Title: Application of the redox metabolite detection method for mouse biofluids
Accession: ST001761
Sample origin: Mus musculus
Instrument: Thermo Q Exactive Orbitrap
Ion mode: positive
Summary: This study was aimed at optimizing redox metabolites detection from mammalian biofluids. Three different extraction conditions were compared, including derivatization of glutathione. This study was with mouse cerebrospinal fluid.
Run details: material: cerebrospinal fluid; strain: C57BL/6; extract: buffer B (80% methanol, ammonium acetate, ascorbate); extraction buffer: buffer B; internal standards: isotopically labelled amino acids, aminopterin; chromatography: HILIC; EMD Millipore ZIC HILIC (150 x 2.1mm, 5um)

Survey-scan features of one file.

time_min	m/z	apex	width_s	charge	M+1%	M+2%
20.19	202.933	1.7e4	12	-	-	-
20.19	201.112	1.7e4	39	-	-	-
20.19	236.172	1.6e4	9	-	-	-
20.19	328.881	1.6e4	9	-	-	-
20.22	284.920	3.8e4	21	-	-	-
20.22	418.856	3.3e4	21	-	-	-
20.22	203.955	2.4e4	21	-	-	-
20.22	302.902	2.2e4	21	-	-	-
20.22	668.732	2.1e4	11	-	-	-
20.22	524.819	2.1e4	11	-	-	-
20.22	428.841	1.9e4	14	-	-	-
20.22	116.071	1.8e4	17	-	-	-
20.22	480.856	1.6e4	11	-	-	-
20.22	368.873	1.6e4	6	-	-	-
20.22	137.132	1.5e4	17	-	-	-
20.24	584.757	3.7e4	11	-	-	-
20.24	518.786	2.5e4	15	-	-	-
20.24	496.793	2.2e4	11	-	-	-
20.24	500.868	2.1e4	23	-	-	-
20.24	252.048	1.7e4	6	-	-	-
20.24	224.083	1.5e4	23	-	-	-
20.27	412.822	5.9e4	23	-	-	-
20.27	139.018	5.0e4	33	-	-	-
20.27	224.912	4.5e4	20	-	-	-
20.27	478.793	4.3e4	20	-	-	-
20.27	562.767	3.6e4	12	-	-	-
20.27	252.889	3.4e4	20	-	-	-
20.27	240.930	3.0e4	30	-	-	-
20.27	362.869	1.7e4	11	-	-	-
20.27	416.373	1.6e4	15	-	-	-
20.27	133.065	1.6e4	14	-	-	-
20.27	142.006	1.5e4	18	-	-	-
20.29	334.873	6.5e4	23	-	-	-
20.29	390.830	4.5e4	17	-	-	-
20.29	74.097	2.0e4	32	-	-	-
20.29	124.112	1.9e4	21	-	-	-
20.29	684.705	1.9e4	11	-	-	-
20.29	578.742	1.9e4	20	-	-	-
20.29	173.165	1.6e4	12	-	-	-
20.32	268.902	3.5e4	29	-	-	-
20.32	404.824	1.7e4	35	-	-	-
20.32	200.201	1.7e4	14	-	-	-
20.32	136.112	1.6e4	12	-	-	-
20.34	196.938	5.4e4	39	-	-	-
20.34	258.888	2.5e4	17	-	-	-
20.34	251.054	1.7e4	35	-	-	-
20.37	388.803	4.2e4	35	-	-	-
20.37	350.847	3.8e4	36	-	-	-
20.37	242.910	2.8e4	32	-	-	-
20.37	494.767	2.6e4	32	-	-	-
20.37	760.218	2.1e4	29	-	-	-
20.37	204.123	1.6e4	15	-	-	-
20.37	146.932	1.5e4	20	-	-	-
20.37	422.864	1.5e4	8	-	-	-
20.39	340.833	4.3e4	32	-	-	-
20.39	308.856	2.3e4	27	-	-	-
20.39	247.226	1.6e4	12	-	-	-
20.39	155.070	1.6e4	18	-	-	-
20.42	268.863	3.2e4	33	-	-	-
20.42	131.107	1.5e4	32	-	-	-
20.44	446.796	1.9e4	30	-	-	-
20.44	150.091	1.5e4	26	-	-	-
20.47	98.984	3.9e4	24	-	-	-
20.47	428.796	3.8e4	30	-	-	-
20.47	406.804	2.4e4	33	-	-	-
20.47	398.817	2.3e4	30	-	-	-
20.47	366.821	2.2e4	23	-	-	-
20.47	114.111	1.9e4	23	-	-	-
20.47	356.889	1.9e4	20	-	-	-
20.49	78.956	7.6e4	45	-	-	-
20.49	322.831	7.4e4	30	-	-	-
20.49	338.805	3.0e4	18	-	-	-
20.49	316.814	2.1e4	24	-	-	-
20.49	454.813	2.0e4	30	-	-	-
20.49	212.912	1.9e4	23	-	-	-
20.49	191.128	1.9e4	18	-	-	-
20.49	113.071	1.7e4	23	-	-	-
20.49	314.146	1.7e4	11	-	-	-
20.49	140.118	1.6e4	21	-	-	-
20.49	180.003	1.6e4	17	-	-	-
20.52	156.945	5.6e4	44	-	-	-
20.52	256.904	1.7e4	36	-	-	-
20.52	284.875	1.5e4	24	-	-	-
20.52	143.070	1.4e4	15	-	-	-
20.54	178.873	4.8e4	20	-	-	-
20.54	300.841	4.6e4	33	-	-	-
20.54	298.813	3.4e4	21	-	-	-
20.54	238.891	2.4e4	29	-	-	-
20.54	202.892	2.1e4	27	-	-	-
20.54	172.116	2.0e4	62	-	-	-
20.54	87.092	1.9e4	9	-	-	-
20.54	297.082	1.9e4	12	-	-	-
20.54	324.829	1.9e4	17	-	-	-
20.54	420.798	1.8e4	24	-	-	-
20.54	100.039	1.6e4	32	-	-	-
20.54	221.138	1.6e4	36	-	-	-
20.57	94.930	7.4e4	27	-	-	-
20.57	354.826	2.1e4	24	-	-	-
20.57	204.916	2.0e4	15	-	-	-
20.57	215.128	1.5e4	15	-	-	-
20.59	139.018	6.3e4	26	-	-	-
20.59	284.837	2.7e4	24	-	-	-
20.59	444.770	1.9e4	20	-	-	-
20.59	172.919	1.9e4	20	-	-	-
20.59	91.054	1.9e4	29	-	-	-
20.59	406.850	1.6e4	27	-	-	-
20.59	476.794	1.6e4	15	-	-	-
20.59	225.196	1.5e4	21	-	-	-
20.62	234.923	7.5e4	30	-	-	-
20.62	216.868	5.0e4	23	-	-	-
20.62	194.877	2.9e4	24	-	-	-
20.62	450.804	1.9e4	20	-	-	-
20.62	535.264	1.5e4	18	-	-	-
20.64	328.873	3.4e4	15	-	-	-
20.64	404.777	2.7e4	21	-	-	-
20.64	124.076	1.7e4	20	-	-	-
20.67	234.869	5.9e4	29	-	-	-
20.67	166.107	1.8e4	36	-	-	-
20.67	152.071	1.5e4	9	-	-	-
20.67	340.267	1.5e4	9	-	-	-
20.69	130.123	1.6e4	24	-	-	-
20.74	141.066	2.2e4	56	-	-	-
20.79	213.148	1.4e4	14	-	-	-
20.82	126.066	1.9e4	27	-	-	-
20.84	98.984	3.1e4	9	-	-	-
20.89	198.112	2.1e4	39	-	-	-
